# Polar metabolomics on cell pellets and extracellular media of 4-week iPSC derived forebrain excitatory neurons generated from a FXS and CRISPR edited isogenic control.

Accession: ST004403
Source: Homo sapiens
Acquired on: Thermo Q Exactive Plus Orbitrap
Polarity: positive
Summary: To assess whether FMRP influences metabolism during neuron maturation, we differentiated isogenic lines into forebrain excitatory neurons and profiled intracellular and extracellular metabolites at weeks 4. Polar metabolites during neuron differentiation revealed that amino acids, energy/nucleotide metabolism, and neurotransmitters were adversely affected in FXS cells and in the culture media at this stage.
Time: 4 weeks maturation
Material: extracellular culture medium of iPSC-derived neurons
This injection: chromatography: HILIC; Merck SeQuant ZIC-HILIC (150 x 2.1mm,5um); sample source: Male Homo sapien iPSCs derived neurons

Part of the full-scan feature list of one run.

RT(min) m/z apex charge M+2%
9.40 74.097 1.1e7 - -
9.44 74.097 1.1e7 - -
9.44 157.080 2.9e6 - -
9.47 110.072 1.1e7 - -
9.47 88.076 5.1e6 - -
9.47 130.159 1.5e6 - -
9.47 114.092 1.5e6 - -
9.47 100.112 1.0e6 - -
9.52 74.097 1.1e7 - -
9.52 104.107 6.2e6 - -
9.52 113.108 4.6e6 - -
9.54 116.071 4.8e6 - -
9.54 86.097 2.3e6 - -
9.54 139.123 9.8e5 - -
9.56 111.056 1.3e6 - -
9.56 282.082 1.3e6 1 -
9.59 104.107 1.5e7 - -
9.64 139.123 9.4e5 - -
9.66 86.097 2.0e6 - -
9.66 105.111 1.1e6 1 -
9.68 131.118 8.6e6 1 -
9.68 114.092 4.0e6 1 -
9.73 111.056 1.1e6 - -
9.73 87.092 8.7e5 - -
9.76 90.092 1.7e6 1 -
9.80 142.948 8.3e5 - -
9.88 86.097 2.1e6 - -
9.90 139.123 8.6e5 - -
9.97 144.048 5.0e6 1 5
9.99 265.112 4.0e7 1 4
9.99 122.072 1.3e7 1 -
9.99 111.092 2.9e6 - -
9.99 130.159 1.5e6 - -
10.02 113.108 4.5e6 - -
10.02 115.123 1.6e6 - -
10.02 87.092 9.8e5 - -
10.07 110.072 3.6e6 - -
10.11 98.072 1.1e6 1 -
10.11 139.123 8.7e5 - -
10.14 74.097 8.7e6 - -
